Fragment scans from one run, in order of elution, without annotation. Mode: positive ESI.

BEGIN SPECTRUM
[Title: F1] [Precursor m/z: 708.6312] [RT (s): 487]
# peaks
55.0301 55
116.0710 26
366.2996 59
439.2037 176
440.2072 40
495.2664 999
496.2693 266
551.3289 451
552.3324 138
607.3916 83
608.3960 30
END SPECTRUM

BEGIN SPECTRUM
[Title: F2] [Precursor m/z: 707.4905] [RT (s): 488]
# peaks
55.0301 51
116.0707 29
184.0734 43
366.3001 66
439.2032 180
495.2663 999
551.3287 462
607.3909 100
END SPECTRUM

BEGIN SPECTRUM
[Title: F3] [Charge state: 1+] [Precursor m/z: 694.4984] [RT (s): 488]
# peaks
86.0971 48
116.0709 61
125.0001 21
184.0735 999
185.0770 188
186.0778 38
350.2688 21
352.2847 126
353.2887 23
439.2025 57
495.2663 363
496.2694 72
551.3287 152
552.3311 42
607.3922 24
END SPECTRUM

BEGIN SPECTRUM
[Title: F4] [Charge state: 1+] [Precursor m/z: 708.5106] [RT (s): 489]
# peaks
55.0300 23
236.1491 28
439.2031 93
440.2065 169
441.2093 30
472.3609 21
474.3787 20
495.2659 440
496.2694 999
497.2722 189
551.3286 131
552.3320 439
553.3353 107
608.3953 83
END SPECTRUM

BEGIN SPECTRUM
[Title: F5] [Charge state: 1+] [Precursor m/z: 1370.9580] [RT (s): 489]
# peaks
98.1034 20
439.2036 99
440.2078 22
495.2664 925
496.2696 283
497.2733 28
551.3290 999
552.3322 353
553.3350 40
607.3913 485
608.3951 206
609.3978 27
663.4536 93
664.4573 48
END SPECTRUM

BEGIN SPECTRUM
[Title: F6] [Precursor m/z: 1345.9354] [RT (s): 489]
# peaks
439.2030 118
440.2065 109
441.2096 37
495.2659 843
496.2690 999
497.2720 407
498.2747 47
551.3286 662
552.3316 983
553.3348 454
554.3378 68
607.3907 247
608.3942 424
609.3971 235
610.4001 37
663.4540 31
664.4564 69
665.4603 46
685.4355 26
END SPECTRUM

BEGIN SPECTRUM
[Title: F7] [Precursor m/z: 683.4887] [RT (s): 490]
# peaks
66.0258 22
72.0457 27
91.0578 26
95.0864 41
98.1075 266
109.1016 43
116.0709 31
118.0499 225
119.0853 26
123.1175 38
440.2077 191
441.2108 123
495.2659 144
496.2699 599
497.2727 999
498.2750 168
552.3328 172
553.3358 485
554.3361 27
609.3951 37
END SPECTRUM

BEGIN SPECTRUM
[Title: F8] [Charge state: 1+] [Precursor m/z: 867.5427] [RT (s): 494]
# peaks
81.0705 23
83.0862 26
86.0970 263
95.0860 41
97.1017 23
109.1015 26
146.9818 999
162.9561 21
184.0736 25
467.2538 30
504.3461 21
577.5194 156
578.5224 52
599.5015 283
600.5046 89
603.5344 30
625.5172 62
626.5236 22
685.5748 26
723.4938 37
END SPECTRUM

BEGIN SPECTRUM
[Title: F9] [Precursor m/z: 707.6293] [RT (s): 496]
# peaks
55.0301 52
57.0706 23
60.0816 34
70.0660 62
81.0705 22
84.0815 42
86.0608 39
86.0970 43
95.0861 21
98.1064 34
115.0869 37
116.0709 168
123.1174 22
132.0656 27
184.0736 974
185.0772 61
366.3005 371
367.3029 66
425.3747 91
426.3768 23
439.2036 165
495.2664 999
496.2709 56
551.3287 458
552.3332 25
607.3903 85
707.6290 179
END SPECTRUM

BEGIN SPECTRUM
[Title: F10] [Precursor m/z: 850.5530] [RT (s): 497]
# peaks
73.0475 69
86.0970 240
91.0579 695
95.0861 41
114.0737 51
146.9818 999
167.0555 187
184.0736 140
223.0637 92
225.0426 89
268.9784 71
285.0097 300
286.0101 135
287.0081 80
299.0617 316
300.0624 148
301.0595 78
303.0204 75
355.0700 296
356.0706 188
357.0683 122
359.0285 321
360.0290 220
361.0265 120
577.5194 166
578.5225 49
599.5013 306
600.5057 85
END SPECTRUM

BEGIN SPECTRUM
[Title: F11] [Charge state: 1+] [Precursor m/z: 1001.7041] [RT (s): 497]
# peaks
77.0529 43
86.0971 21
146.9818 57
165.1277 35
291.2319 138
292.2351 23
307.2263 22
319.2249 28
329.2087 22
347.2194 999
347.2539 38
348.2226 125
387.2502 50
665.4750 37
677.4750 22
693.4706 712
694.4738 212
1001.7054 327
END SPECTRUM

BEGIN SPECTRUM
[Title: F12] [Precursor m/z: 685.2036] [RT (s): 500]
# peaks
73.0475 231
91.0579 779
98.1063 38
118.0503 35
149.0450 76
167.0556 433
168.0556 47
221.0846 51
223.0635 50
225.0430 318
226.0430 57
227.0218 70
239.0950 465
240.0954 86
268.9780 51
285.0099 256
286.0099 60
299.0618 203
300.0628 53
341.0167 49
342.9960 68
355.0701 174
356.0704 63
359.0286 999
360.0290 327
361.0266 145
418.9952 71
429.0880 31
END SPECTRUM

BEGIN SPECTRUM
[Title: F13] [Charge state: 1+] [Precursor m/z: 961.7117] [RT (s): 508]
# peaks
71.0863 25
81.0705 29
95.0860 29
99.0808 45
109.0650 50
119.0857 23
121.1014 25
133.1012 21
145.1011 25
163.1119 30
165.1275 270
166.1308 23
173.1325 21
191.1431 115
235.1692 102
261.2213 74
289.2163 611
290.2195 82
291.2318 999
292.2351 141
329.2469 27
345.2421 51
347.2582 79
359.2947 22
END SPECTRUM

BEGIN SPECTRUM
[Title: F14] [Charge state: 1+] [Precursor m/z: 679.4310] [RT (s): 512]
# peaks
57.0708 39
70.0658 24
98.1032 21
115.0869 100
259.0729 46
399.1182 125
400.1207 23
455.1808 520
456.1840 121
495.2694 41
511.2436 999
512.2468 246
END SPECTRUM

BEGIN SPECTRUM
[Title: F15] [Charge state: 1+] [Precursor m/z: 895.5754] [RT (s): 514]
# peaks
69.0343 33
81.0706 24
83.0862 23
86.0970 263
95.0861 32
97.1016 24
109.1016 24
146.9818 999
155.0703 26
164.9926 30
184.0737 28
188.0086 26
467.2539 26
605.5507 161
606.5540 54
627.5327 309
628.5360 107
653.5510 23
751.5239 45
END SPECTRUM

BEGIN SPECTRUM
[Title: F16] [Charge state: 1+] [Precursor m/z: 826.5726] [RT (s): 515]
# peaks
69.0342 32
71.0735 36
71.0863 21
81.0704 32
83.0861 28
85.1018 27
86.0970 422
95.0859 42
109.1015 37
123.1171 23
125.0001 25
146.9818 79
162.9558 644
165.0635 52
184.0735 999
185.0770 160
186.0777 79
605.5488 35
END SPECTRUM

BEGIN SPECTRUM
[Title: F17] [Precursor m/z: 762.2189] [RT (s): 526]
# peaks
86.0969 56
91.0578 160
93.0548 21
124.9999 25
167.0555 146
168.0556 40
169.0517 43
184.0734 999
185.0769 125
225.0427 38
236.1488 42
239.0947 68
240.0956 38
241.0923 32
299.0615 114
300.0620 105
301.0592 121
302.0595 48
345.9749 21
346.9735 29
359.0275 43
360.0286 45
361.0259 68
362.0259 38
498.3793 36
END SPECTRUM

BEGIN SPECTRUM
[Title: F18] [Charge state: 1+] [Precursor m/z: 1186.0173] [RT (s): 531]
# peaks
86.0968 20
98.1064 21
146.9816 44
313.2733 40
335.2555 21
339.2893 23
361.2705 23
591.4957 530
592.4992 126
617.5113 999
618.5145 282
774.5406 29
END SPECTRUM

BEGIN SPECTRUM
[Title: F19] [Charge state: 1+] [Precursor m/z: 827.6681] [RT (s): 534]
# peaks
69.0342 28
71.0862 49
81.0705 20
85.1018 39
86.0969 36
95.0861 28
121.0649 156
163.1118 351
164.1151 30
165.0637 39
177.1275 424
178.1308 34
184.0734 526
185.0769 26
201.0311 999
202.0346 58
203.0467 25
219.1743 647
220.1776 63
243.0780 807
244.0817 64
257.0937 160
299.1401 46
351.1363 46
END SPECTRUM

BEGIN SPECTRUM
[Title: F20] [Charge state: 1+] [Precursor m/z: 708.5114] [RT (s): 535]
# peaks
55.0289 76
57.0695 40
60.0803 34
70.0645 76
71.0849 33
73.0277 32
81.0690 34
95.0843 50
97.1001 32
109.0996 42
115.0850 69
116.0690 220
121.0993 31
123.1152 31
135.1151 29
184.0735 82
366.3000 536
367.3029 113
425.3737 85
439.2031 175
440.2077 32
472.3612 36
495.2661 999
496.2695 221
551.3284 423
552.3326 109
607.3917 93
608.3948 32
END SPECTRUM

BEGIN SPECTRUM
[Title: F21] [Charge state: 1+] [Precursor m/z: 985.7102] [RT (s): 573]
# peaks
91.0580 25
99.0808 33
165.1275 109
167.0555 24
235.1694 75
291.2319 999
292.2351 139
329.2473 97
331.2243 154
347.2580 316
348.2614 53
655.4929 43
677.4753 689
678.4786 230
985.7100 300
END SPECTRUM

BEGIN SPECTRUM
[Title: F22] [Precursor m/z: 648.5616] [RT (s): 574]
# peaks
57.0707 319
60.0451 145
71.9407 78
72.0519 34
98.1076 156
133.1011 23
147.1167 349
148.1198 62
161.1331 36
189.1633 185
190.1672 24
262.2504 24
291.1142 343
292.1180 36
298.2766 84
329.1666 38
347.1767 709
347.2165 30
348.1797 162
385.2285 199
386.2328 33
403.2416 100
423.2093 61
441.2917 999
442.2943 362
591.3951 200
592.4044 93
648.5649 282
END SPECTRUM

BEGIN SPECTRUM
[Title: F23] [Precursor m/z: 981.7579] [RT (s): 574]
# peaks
91.0580 23
99.0808 22
109.0650 36
165.1274 125
167.0554 28
235.1691 95
239.0949 31
291.2316 999
292.2350 209
299.0614 40
329.2471 32
347.2578 100
348.2613 24
359.0278 25
END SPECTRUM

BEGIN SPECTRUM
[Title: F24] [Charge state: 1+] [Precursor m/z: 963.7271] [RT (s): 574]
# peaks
81.0704 21
99.0808 29
109.0650 49
165.1274 166
235.1691 116
291.2316 999
292.2349 135
329.2471 27
347.2578 84
END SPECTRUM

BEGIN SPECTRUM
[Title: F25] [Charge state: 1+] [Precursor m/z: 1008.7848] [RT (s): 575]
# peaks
109.0650 25
165.1274 107
235.1692 82
291.2317 999
292.2350 133
329.2472 38
347.2578 104
END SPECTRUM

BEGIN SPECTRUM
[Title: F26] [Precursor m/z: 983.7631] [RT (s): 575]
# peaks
81.0704 24
91.0581 32
95.0859 20
99.0808 37
109.0650 54
165.1274 182
166.1308 77
167.0553 31
235.1691 111
236.1725 68
239.0948 28
291.2317 999
292.2350 872
293.2379 292
294.2405 25
299.0614 32
329.2473 34
330.2505 33
347.2578 95
348.2610 90
349.2640 37
359.0277 23
END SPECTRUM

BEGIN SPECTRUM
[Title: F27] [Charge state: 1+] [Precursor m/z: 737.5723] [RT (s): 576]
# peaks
57.0706 22
71.0862 20
74.0971 781
75.1004 28
81.0703 36
81.9534 51
82.0648 21
83.0860 23
95.0861 37
97.1014 25
98.1074 38
99.0809 20
109.1012 29
121.1012 26
123.1167 20
135.1168 23
144.1018 65
236.1491 250
380.3160 23
454.3529 29
456.3673 64
472.3622 41
474.3793 115
482.3847 97
485.2888 48
500.3945 270
501.3965 28
737.5718 999
END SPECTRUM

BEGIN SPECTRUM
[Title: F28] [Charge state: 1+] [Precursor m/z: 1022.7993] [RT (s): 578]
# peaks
91.0579 123
99.0808 20
109.0648 29
165.1275 119
167.0556 85
225.0428 45
235.1691 69
239.0950 95
285.0103 47
291.2318 999
292.2351 133
299.0617 115
300.0616 49
329.2473 33
344.9770 22
347.2579 103
348.2613 23
355.0695 55
356.0702 22
359.0280 65
360.0284 32
END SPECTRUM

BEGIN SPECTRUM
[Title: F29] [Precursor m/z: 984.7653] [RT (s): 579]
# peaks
99.0809 33
109.0650 29
165.1274 116
235.1688 71
291.2318 999
292.2352 151
293.2383 74
329.2475 93
331.2241 143
347.2577 325
655.4918 40
677.4751 745
END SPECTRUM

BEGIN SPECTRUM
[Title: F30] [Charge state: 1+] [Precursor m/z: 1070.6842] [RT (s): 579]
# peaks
91.0581 24
106.0866 65
107.9671 88
155.0703 42
165.1275 48
167.0557 21
235.1689 35
239.0951 22
291.2318 619
292.2350 65
299.0621 26
329.2472 78
331.2242 167
347.2579 287
348.2614 41
359.0274 21
655.4933 56
656.4923 23
677.4751 999
678.4786 335
985.7097 815
986.7133 434
END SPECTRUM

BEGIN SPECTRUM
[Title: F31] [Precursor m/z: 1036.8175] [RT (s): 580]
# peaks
74.0607 22
74.0971 999
75.1004 24
91.0579 148
114.0735 26
165.1276 23
167.0555 119
225.0427 71
239.0948 152
285.0097 60
291.2317 197
299.0616 181
300.0628 22
303.0204 30
344.9760 39
347.2574 26
355.0699 60
359.0282 102
END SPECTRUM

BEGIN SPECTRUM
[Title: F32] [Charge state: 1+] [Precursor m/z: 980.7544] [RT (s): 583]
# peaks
99.0809 21
109.0649 33
165.1274 115
235.1691 88
291.2317 999
292.2349 141
329.2471 34
347.2578 109
END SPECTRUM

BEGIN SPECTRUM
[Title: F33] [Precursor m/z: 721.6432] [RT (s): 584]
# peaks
59.0612 106
60.0452 34
60.0816 29
70.0659 32
98.1083 51
116.0708 109
347.2923 27
380.3157 277
381.3194 62
397.2744 999
398.2782 155
439.3895 33
END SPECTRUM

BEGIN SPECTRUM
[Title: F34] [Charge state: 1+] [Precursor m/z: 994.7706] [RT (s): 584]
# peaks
81.0705 28
91.0580 45
95.0860 27
98.1081 29
99.0808 27
109.0650 30
121.1016 25
165.1275 129
167.0556 74
179.1430 33
225.0429 96
235.1691 86
239.0950 140
240.0955 22
249.1845 43
291.2317 999
292.2352 137
299.0615 77
300.0617 21
305.2473 608
306.2503 81
329.2473 22
347.2580 84
361.2739 50
END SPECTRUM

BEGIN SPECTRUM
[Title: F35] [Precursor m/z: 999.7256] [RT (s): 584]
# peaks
81.0705 48
91.0581 82
95.0860 45
121.1013 43
149.0182 78
165.1270 103
177.1637 46
235.1687 62
249.1859 49
256.2633 98
285.0103 44
291.2315 999
292.2352 121
299.0614 53
305.2472 446
306.2512 60
329.2465 91
331.2240 140
345.2405 126
347.2577 287
348.2616 49
361.2733 224
669.5063 60
677.4747 413
678.4781 130
691.4903 777
692.4927 277
999.7212 551
END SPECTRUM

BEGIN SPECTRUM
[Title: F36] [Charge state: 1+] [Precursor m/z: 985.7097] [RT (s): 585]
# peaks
91.0575 21
95.0855 22
98.1094 24
99.0808 36
109.0648 21
121.1011 22
165.1275 117
235.1693 77
291.2318 999
292.2351 144
329.2473 108
331.2241 165
347.2578 341
348.2612 54
655.4933 38
677.4751 696
678.4789 220
985.7098 329
END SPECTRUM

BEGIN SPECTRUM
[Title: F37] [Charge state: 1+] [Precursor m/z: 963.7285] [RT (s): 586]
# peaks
81.0704 23
95.0859 21
99.0807 27
109.0650 48
165.1274 172
235.1691 115
291.2316 999
292.2349 127
329.2471 30
347.2578 82
END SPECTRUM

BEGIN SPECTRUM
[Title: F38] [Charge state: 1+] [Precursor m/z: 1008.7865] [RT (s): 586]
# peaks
80.9484 22
81.0705 23
89.0602 30
95.0858 23
98.1058 34
105.0700 31
109.0650 28
109.1014 21
149.0186 27
165.1275 100
167.0550 26
225.0427 29
235.1691 85
239.0944 31
291.2317 999
292.2352 125
329.2477 33
347.2573 103
END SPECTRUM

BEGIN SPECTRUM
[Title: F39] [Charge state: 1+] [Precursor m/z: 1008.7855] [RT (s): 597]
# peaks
81.0704 31
89.0603 23
95.0860 26
96.9220 22
99.0810 29
105.0701 36
107.0858 21
109.0650 38
109.1016 20
135.1169 21
146.9816 25
149.0184 33
165.1273 162
235.1691 79
263.2002 41
291.2318 999
292.2353 117
305.2472 35
306.2499 25
319.2630 481
320.2666 66
329.2471 29
347.2581 112
357.2777 21
375.2891 45
END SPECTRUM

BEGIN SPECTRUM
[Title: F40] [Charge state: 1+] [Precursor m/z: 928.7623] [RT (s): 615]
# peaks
69.0342 28
71.0863 33
81.0705 33
83.0862 21
85.1018 20
95.0860 42
99.0808 21
109.0652 23
109.1015 27
155.0705 21
165.1276 98
184.0735 342
235.1693 72
263.2009 31
291.2319 999
292.2353 127
329.2480 37
347.2581 124
END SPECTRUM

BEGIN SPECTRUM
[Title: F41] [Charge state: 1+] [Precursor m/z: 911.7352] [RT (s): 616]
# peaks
71.0863 39
81.0705 43
83.0861 21
85.1018 24
95.0860 50
99.0809 29
109.0651 44
109.1016 29
123.1171 23
165.1276 157
235.1693 109
263.2007 43
291.2319 999
292.2352 130
329.2474 36
347.2581 92
END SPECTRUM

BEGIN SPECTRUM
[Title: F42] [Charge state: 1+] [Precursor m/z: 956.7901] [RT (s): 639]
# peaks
71.0862 32
81.0704 28
95.0859 33
99.0807 24
109.0650 26
109.1015 23
165.1275 101
184.0735 114
235.1691 84
291.2317 999
292.2351 127
329.2469 36
347.2579 122
348.2617 21
END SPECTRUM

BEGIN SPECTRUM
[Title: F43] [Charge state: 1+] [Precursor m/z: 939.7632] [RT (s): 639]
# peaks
71.0862 38
81.0704 39
85.1017 24
95.0859 45
97.1016 21
99.0808 28
109.0650 42
109.1015 28
123.1170 20
165.1274 152
235.1691 102
291.2317 999
292.2350 126
329.2473 32
347.2578 102
END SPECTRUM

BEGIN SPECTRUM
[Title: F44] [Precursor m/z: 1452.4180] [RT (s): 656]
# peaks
107.9669 74
109.1014 84
112.8956 49
121.1011 42
123.1169 36
123.9410 133
135.1164 68
139.9145 83
149.0183 154
167.0557 157
176.9923 55
225.0427 171
239.0941 186
243.8856 55
256.9573 168
265.2517 79
274.9694 999
285.0088 38
299.0610 190
355.0714 44
359.0277 152
534.6789 49
575.5042 123
577.5181 53
601.5182 62
603.5339 67
767.3765 36
1137.0156 43
END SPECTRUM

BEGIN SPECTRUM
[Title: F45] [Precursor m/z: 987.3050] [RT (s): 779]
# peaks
73.0473 50
91.0578 465
105.0733 29
114.0736 64
149.0447 88
167.0554 618
168.0555 53
221.0840 124
225.0427 639
226.0433 78
227.0215 98
239.0947 999
240.0954 139
241.0919 36
268.9781 35
281.0504 27
285.0094 121
295.1033 42
299.0614 599
300.0622 108
301.0598 36
303.0197 60
344.9758 31
355.0695 231
356.0703 51
359.0281 294
360.0284 67
373.0802 45
END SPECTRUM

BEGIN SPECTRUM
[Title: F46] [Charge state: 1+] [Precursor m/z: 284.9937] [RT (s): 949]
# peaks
62.9825 31
80.9485 102
82.9455 42
95.0859 21
104.9927 28
109.1015 21
116.9665 69
149.0186 999
150.0219 42
159.0132 42
241.0910 26
268.9783 60
END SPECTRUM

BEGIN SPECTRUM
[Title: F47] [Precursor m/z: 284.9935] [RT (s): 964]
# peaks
62.9825 38
80.9484 121
82.9455 45
95.0858 23
104.9927 38
107.9670 25
116.9664 57
149.0186 999
150.0219 40
159.0132 36
241.0916 35
268.9782 53
END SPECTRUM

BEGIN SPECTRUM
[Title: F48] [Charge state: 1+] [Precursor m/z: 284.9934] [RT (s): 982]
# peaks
62.9824 37
80.9484 105
82.9456 39
95.0861 25
104.9925 32
116.9664 57
149.0185 999
150.0221 38
159.0130 43
241.0913 26
268.9781 34
END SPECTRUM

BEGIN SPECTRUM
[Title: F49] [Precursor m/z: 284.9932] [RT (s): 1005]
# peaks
62.9825 35
80.9485 104
82.9455 46
90.9771 21
104.9928 33
116.9664 60
149.0185 999
150.0218 41
159.0132 42
241.0907 25
268.9784 24
END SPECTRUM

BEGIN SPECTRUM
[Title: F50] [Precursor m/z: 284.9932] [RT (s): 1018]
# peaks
62.9825 36
80.9484 121
82.9454 48
104.9925 39
116.9664 69
149.0185 999
150.0221 32
159.0131 42
241.0918 27
END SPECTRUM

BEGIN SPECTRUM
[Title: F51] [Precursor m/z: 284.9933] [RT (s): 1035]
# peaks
62.9825 40
80.9485 102
82.9454 46
83.0860 22
95.0858 25
104.9927 23
116.9664 63
149.0185 999
150.0220 37
156.9976 20
159.0133 41
241.0911 40
END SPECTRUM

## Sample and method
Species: Mus musculus
Acquired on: Q Exactive Plus
Sample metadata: strain: Neuro-2a; treatment: acetamiprid; material: cells
Project: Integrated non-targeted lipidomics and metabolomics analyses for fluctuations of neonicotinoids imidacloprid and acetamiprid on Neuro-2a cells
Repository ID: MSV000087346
